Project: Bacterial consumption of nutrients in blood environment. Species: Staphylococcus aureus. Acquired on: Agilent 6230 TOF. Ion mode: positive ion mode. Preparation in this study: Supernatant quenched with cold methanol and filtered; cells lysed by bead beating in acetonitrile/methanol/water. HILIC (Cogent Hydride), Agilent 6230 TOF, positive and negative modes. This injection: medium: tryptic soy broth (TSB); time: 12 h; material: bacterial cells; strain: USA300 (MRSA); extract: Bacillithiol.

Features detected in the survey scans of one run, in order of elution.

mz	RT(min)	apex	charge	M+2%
391.293	3.34	6.6e3	-	-
883.382	3.36	7.5e3	-	-
412.165	3.36	6.2e3	-	-
296.269	3.36	6.0e3	-	-
464.344	3.37	7.5e3	-	-
210.108	3.37	6.0e3	-	-
125.084	3.39	1.7e4	-	-
136.052	3.39	9.7e3	-	-
371.229	3.39	8.2e3	-	-
524.381	3.41	6.7e3	-	-
158.027	3.41	5.8e3	-	-
413.329	3.42	9.9e3	-	-
307.169	3.42	6.2e3	-	-
768.161	3.44	1.7e4	-	-
185.102	3.44	1.2e4	-	-
145.063	3.44	9.4e3	-	-
190.099	3.44	9.2e3	-	-
284.195	3.44	7.6e3	-	-
402.189	3.44	7.5e3	-	-
161.132	3.44	6.6e3	-	-
457.355	3.46	1.1e4	-	-
536.294	3.46	6.0e3	-	-
393.217	3.47	2.4e4	-	-
448.261	3.47	1.6e4	-	-
341.266	3.47	1.1e4	-	-
324.201	3.47	6.6e3	-	-
388.259	3.49	1.3e4	1	-
371.234	3.49	7.6e3	-	-
437.256	3.49	7.1e3	-	-
149.118	3.49	6.4e3	-	-
491.326	3.49	6.2e3	-	-
226.118	3.49	5.9e3	-	-
479.293	3.49	5.6e3	-	-
556.281	3.51	1.3e4	-	-
410.201	3.51	1.2e4	-	-
143.083	3.52	2.8e4	-	-
546.312	3.52	5.9e3	-	-
711.097	3.54	3.8e4	-	-
394.239	3.54	9.6e3	-	-
745.348	3.54	6.2e3	-	-
760.521	3.56	1.6e4	1	-
520.347	3.56	8.3e3	-	-
313.240	3.56	7.8e3	-	-
458.378	3.56	7.1e3	-	-
450.267	3.56	6.6e3	-	-
431.248	3.56	6.5e3	-	-
469.348	3.56	5.9e3	-	-
319.245	3.56	5.8e3	-	-
155.060	3.57	2.0e4	-	-
429.326	3.57	1.8e4	-	-
97.038	3.59	3.0e4	-	-
235.149	3.59	1.1e4	-	-
460.299	3.59	8.7e3	-	-
133.125	3.61	1.6e4	-	-
93.046	3.61	1.3e4	-	-
279.110	3.61	6.0e3	-	-
759.517	3.62	3.4e4	-	-
444.343	3.62	1.2e4	-	-
212.153	3.62	6.5e3	-	-
545.404	3.62	6.0e3	-	-
430.325	3.64	6.7e3	-	-
376.197	3.66	9.9e3	-	-
413.312	3.67	1.4e4	-	-
400.317	3.67	1.4e4	-	-
281.092	3.67	1.3e4	-	-
341.260	3.69	9.3e3	-	-
170.150	3.69	8.8e3	-	-
412.162	3.69	7.9e3	-	-
280.171	3.69	6.6e3	-	-
700.318	3.69	5.7e3	-	-
394.244	3.71	1.1e4	-	-
575.417	3.71	1.0e4	-	-
952.391	3.71	7.9e3	-	-
258.184	3.71	6.7e3	-	-
260.166	3.71	6.3e3	-	-
924.015	3.71	6.2e3	-	-
226.131	3.71	5.8e3	-	-
165.111	3.72	2.9e4	-	-
209.099	3.72	1.2e4	-	-
356.292	3.72	6.4e3	-	-
350.333	3.74	2.0e4	-	-
125.086	3.74	1.8e4	-	-
503.279	3.74	1.2e4	1	-
313.235	3.74	7.6e3	-	-
488.364	3.74	7.1e3	-	-
295.217	3.74	6.0e3	-	-
713.398	3.74	5.8e3	-	-
408.314	3.74	5.8e3	-	-
252.118	3.76	2.8e4	-	-
381.217	3.76	8.3e3	-	-
210.114	3.76	7.9e3	-	-
486.280	3.76	7.1e3	-	-
669.372	3.76	6.0e3	-	-
263.213	3.76	5.7e3	-	-
429.166	3.77	1.1e4	-	-
657.032	3.77	1.1e4	-	-
774.534	3.77	6.9e3	-	-
147.096	3.79	3.2e4	-	-
487.366	3.79	2.0e4	-	-
229.135	3.79	1.6e4	-	-
108.078	3.79	6.3e3	-	-
560.414	3.79	6.2e3	-	-
387.142	3.81	1.0e4	-	-
458.373	3.81	7.5e3	-	-
264.200	3.81	7.3e3	-	-
488.357	3.81	7.2e3	-	-
466.336	3.81	5.6e3	-	-
154.125	3.82	2.0e4	-	-
771.153	3.82	1.2e4	-	-
466.265	3.84	7.0e3	-	-
825.219	3.86	2.1e4	1	-
531.394	3.86	1.2e4	-	-
206.056	3.87	3.6e4	-	-
247.095	3.87	2.1e4	-	-
824.223	3.87	1.1e4	-	-
502.274	3.87	7.8e3	-	-
264.010	3.89	1.0e4	-	-
381.221	3.89	7.5e3	-	-
218.155	3.89	7.0e3	-	-
264.107	3.91	1.8e4	-	-
473.350	3.91	1.2e4	-	-
432.285	3.91	9.8e3	-	-
425.206	3.91	6.4e3	-	-
518.262	3.92	6.0e3	-	-
437.246	3.94	1.8e4	-	-
260.121	3.96	2.5e4	-	-
582.477	3.97	3.6e4	1	15
466.410	3.97	8.4e3	-	-
416.265	3.97	6.6e3	-	-
83.050	3.97	6.1e3	-	-
349.143	3.99	4.5e4	-	-
458.385	3.99	8.9e3	-	-
210.120	3.99	8.5e3	-	-
123.971	3.99	5.9e3	-	-
479.291	3.99	5.7e3	-	-
472.346	3.99	5.7e3	-	-
147.102	4.01	3.0e4	-	-
385.300	4.01	1.9e4	-	-
143.073	4.01	7.6e3	-	-
488.364	4.01	7.2e3	-	-
269.046	4.01	6.0e3	-	-
334.245	4.02	4.2e4	1	-
410.406	4.02	1.7e4	1	-
134.077	4.02	7.7e3	-	-
293.183	4.02	6.6e3	-	-
108.077	4.02	6.3e3	-	-
466.315	4.02	6.0e3	-	-
133.130	4.04	1.2e4	-	-
381.228	4.04	7.5e3	-	-
431.254	4.04	6.2e3	-	-
319.246	4.04	5.8e3	-	-
266.161	4.05	1.6e4	-	-
839.457	4.05	7.9e3	-	-
265.117	4.05	6.2e3	-	-
264.114	4.07	1.3e4	-	-
310.120	4.07	8.7e3	-	-
386.307	4.07	5.7e3	-	-
349.186	4.09	2.6e4	-	-
823.220	4.09	2.2e4	-	-
397.221	4.09	7.0e3	-	-
446.270	4.09	6.7e3	-	-
336.255	4.09	5.9e3	-	-
149.126	4.09	5.7e3	-	-
125.059	4.10	2.2e4	-	-
296.141	4.10	2.2e4	-	-
781.499	4.10	1.9e4	1	35
365.176	4.10	1.5e4	-	-
445.276	4.10	1.3e4	-	-
242.139	4.10	6.6e3	-	-
539.330	4.10	6.1e3	-	-
382.374	4.12	3.2e4	-	-
619.442	4.12	7.6e3	-	-
180.020	4.14	2.9e4	-	-
303.130	4.14	1.5e4	-	-
655.035	4.14	1.4e4	-	-
69.044	4.14	1.1e4	-	-
450.435	4.14	8.4e3	-	-
245.113	4.14	7.3e3	-	-
327.213	4.14	5.9e3	-	-
218.158	4.15	6.2e3	-	-
450.263	4.15	5.7e3	-	-
598.424	4.17	1.4e4	1	-
767.158	4.19	4.1e4	-	-
250.100	4.19	3.8e4	-	-
620.406	4.19	2.9e4	1	-
471.288	4.19	2.3e4	1	-
432.176	4.19	6.8e3	-	-
472.339	4.19	6.2e3	-	-
355.234	4.20	8.3e3	-	-
356.287	4.20	7.2e3	-	-
381.233	4.20	7.1e3	-	-
486.288	4.20	6.3e3	-	-
251.110	4.22	6.6e3	-	-
469.197	4.22	6.1e3	-	-
422.406	4.24	2.1e4	1	-
138.991	4.24	1.2e4	-	-
276.274	4.24	7.9e3	-	-
488.276	4.24	7.3e3	-	-
486.457	4.25	7.9e3	-	-
242.137	4.25	7.1e3	-	-
358.227	4.25	6.5e3	-	-
402.187	4.25	5.8e3	-	-
769.156	4.27	3.7e4	-	-
272.265	4.27	2.1e4	-	-
394.241	4.27	8.3e3	-	-
283.147	4.27	6.7e3	-	-
316.311	4.27	5.8e3	-	-
440.230	4.29	2.4e4	1	-
163.004	4.29	2.4e4	-	-
82.945	4.29	1.4e4	-	-
90.091	4.29	1.2e4	-	-
97.030	4.29	1.1e4	-	-
497.228	4.29	9.5e3	-	-
288.294	4.29	7.0e3	-	-
496.212	4.29	6.4e3	-	-
337.144	4.29	6.1e3	-	-
198.866	4.29	6.0e3	-	-
969.423	4.30	1.2e4	-	-
113.107	4.30	9.1e3	-	-
143.074	4.30	7.4e3	-	-
142.105	4.30	6.1e3	-	-
80.948	4.32	3.9e4	-	-
370.226	4.32	2.9e4	1	-
220.088	4.32	2.2e4	-	-
377.211	4.32	8.3e3	-	-
397.225	4.32	8.1e3	-	-
402.181	4.32	6.9e3	-	-
302.290	4.32	6.2e3	-	-
162.146	4.34	8.5e3	-	-
130.086	4.34	6.4e3	-	-
387.151	4.34	6.3e3	-	-
612.488	4.35	3.2e4	1	-
172.132	4.35	1.4e4	-	-
87.055	4.35	1.1e4	-	-
399.252	4.35	1.1e4	-	-
377.205	4.35	6.9e3	-	-
230.177	4.35	5.7e3	-	-
481.272	4.37	1.6e4	-	-
386.168	4.39	1.5e4	-	-
262.137	4.39	1.5e4	-	-
245.123	4.39	1.3e4	-	-
136.067	4.39	1.1e4	-	-
206.073	4.39	1.0e4	-	-
210.116	4.39	9.9e3	-	-
589.442	4.39	6.4e3	-	-
552.228	4.39	5.8e3	-	-
283.133	4.40	2.6e4	-	-
464.201	4.40	1.3e4	-	-
646.232	4.40	9.2e3	-	-
323.162	4.40	9.1e3	-	-
488.368	4.40	7.3e3	-	-
480.175	4.42	2.8e4	1	-
340.168	4.42	1.0e4	-	-
470.377	4.42	7.8e3	-	-
423.242	4.42	7.3e3	-	-
584.458	4.44	4.2e4	1	14
356.146	4.44	2.0e4	-	-
339.132	4.44	1.7e4	-	-
1001.370	4.44	1.3e4	-	-
526.439	4.44	9.7e3	-	-
142.101	4.44	6.2e3	-	-
365.186	4.45	7.9e3	-	-
263.184	4.45	7.4e3	-	-
747.504	4.47	8.0e3	-	-
185.118	4.49	1.9e4	-	-
197.036	4.49	1.0e4	-	-
437.223	4.49	1.0e4	-	-
165.001	4.49	7.9e3	-	-
220.175	4.50	2.0e4	-	-
518.256	4.50	9.2e3	-	-
356.291	4.50	9.0e3	-	-
458.390	4.50	7.0e3	-	-
436.218	4.50	6.5e3	-	-
169.087	4.52	2.2e4	-	-
182.018	4.52	1.0e4	-	-
377.213	4.52	7.5e3	-	-
274.260	4.52	6.3e3	-	-
176.097	4.52	5.7e3	-	-
440.221	4.54	3.8e4	-	-
261.136	4.54	3.4e4	-	-
217.110	4.54	3.4e4	-	-
1045.396	4.54	1.4e4	-	-
413.328	4.54	1.0e4	-	-
419.045	4.54	7.1e3	-	-
324.332	4.54	7.1e3	-	-
540.336	4.54	6.4e3	-	-
270.322	4.55	2.2e4	-	-
148.046	4.55	1.5e4	-	-
957.347	4.55	1.1e4	-	-
394.248	4.55	9.0e3	-	-
510.289	4.55	7.5e3	-	-
310.316	4.55	7.3e3	-	-
304.301	4.55	7.0e3	-	-
408.323	4.55	6.9e3	-	-
355.288	4.57	3.5e4	-	-
471.112	4.57	2.9e4	-	-
143.071	4.57	8.5e3	-	-
298.353	4.59	2.4e4	1	-
466.431	4.59	1.6e4	1	-
580.352	4.59	9.4e3	-	-
215.131	4.59	8.7e3	-	-
318.247	4.59	8.0e3	-	-
258.042	4.59	7.3e3	-	-
689.501	4.59	6.4e3	-	-
318.244	4.60	7.3e3	-	-
425.209	4.60	6.6e3	-	-
295.212	4.60	6.4e3	-	-
685.438	4.60	6.2e3	-	-
158.100	4.60	6.2e3	-	-
441.227	4.62	1.6e4	1	-
381.256	4.62	6.6e3	-	-
155.069	4.64	2.2e4	-	-
121.974	4.64	1.6e4	-	-
605.147	4.64	8.7e3	-	-
322.242	4.64	8.5e3	-	-
242.289	4.64	6.0e3	-	-
320.246	4.65	5.9e3	-	-
111.044	4.67	1.7e4	-	-
397.219	4.67	6.4e3	-	-
260.247	4.67	6.1e3	-	-
437.243	4.69	1.1e4	-	-
144.173	4.69	9.4e3	-	-
958.350	4.69	7.2e3	-	-
359.990	4.69	6.6e3	-	-
360.985	4.70	2.6e4	-	-
356.358	4.70	1.0e4	-	-
327.213	4.70	6.9e3	-	-
512.472	4.72	1.9e4	1	-
355.235	4.72	8.6e3	-	-
305.165	4.74	3.2e4	-	-
222.189	4.74	7.3e3	-	-
472.115	4.74	7.2e3	-	-
563.263	4.74	6.5e3	-	-
320.252	4.74	5.9e3	-	-
141.088	4.75	2.9e4	-	-
376.294	4.75	1.3e4	1	-
146.982	4.75	1.0e4	-	-
479.320	4.75	9.4e3	-	-
263.214	4.75	6.0e3	-	-
147.074	4.77	3.3e4	-	-
125.060	4.77	2.7e4	-	-
525.293	4.77	1.4e4	1	-
399.206	4.77	1.0e4	-	-
418.050	4.77	9.3e3	-	-
151.131	4.77	8.0e3	-	-
412.383	4.79	1.2e4	-	-
400.014	4.79	7.3e3	-	-
408.315	4.79	6.2e3	-	-
190.049	4.80	4.4e4	-	-
144.984	4.80	2.3e4	-	-
372.131	4.80	6.5e3	-	-
413.380	4.80	6.0e3	-	-
216.928	4.80	6.0e3	-	-
472.297	4.82	4.1e4	-	-
132.004	4.82	3.4e4	-	-
484.442	4.82	3.1e4	-	-
173.081	4.82	3.0e4	-	-
549.085	4.82	2.9e4	1	20
508.224	4.82	1.7e4	-	-
421.242	4.82	1.4e4	-	-
494.279	4.82	1.2e4	-	-
136.129	4.82	9.9e3	-	-
245.134	4.82	9.5e3	-	-
397.225	4.82	7.2e3	-	-
381.140	4.82	6.8e3	-	-
367.146	4.82	6.4e3	-	-
509.243	4.82	6.4e3	-	-
381.198	4.82	6.0e3	-	-
330.343	4.84	2.3e4	1	-
393.216	4.84	1.4e4	-	-
284.204	4.84	1.2e4	-	-
473.326	4.84	1.1e4	-	-
394.244	4.84	9.3e3	-	-
250.184	4.84	7.7e3	-	-
456.076	4.84	7.2e3	-	-
132.053	4.84	7.0e3	-	-
312.116	4.85	3.7e4	1	13
149.021	4.85	2.4e4	-	-
429.171	4.85	1.2e4	-	-
258.284	4.85	1.0e4	-	-
184.097	4.85	7.7e3	-	-
743.479	4.85	6.1e3	-	-
536.291	4.87	1.0e4	-	-
485.445	4.87	9.5e3	-	-
407.339	4.87	8.4e3	-	-
425.198	4.87	7.1e3	-	-
187.094	4.87	7.0e3	-	-
372.251	4.89	3.1e4	1	-
106.083	4.89	3.0e4	-	-
345.221	4.89	1.1e4	-	-
340.254	4.89	8.6e3	-	-
320.211	4.89	7.9e3	-	-
316.327	4.89	7.2e3	-	-
208.091	4.89	5.7e3	-	-
358.987	4.90	3.9e4	-	-
344.222	4.90	3.8e4	-	-
110.058	4.90	2.7e4	-	-
198.124	4.90	1.6e4	-	-
142.093	4.90	1.1e4	-	-
284.336	4.90	1.1e4	-	-
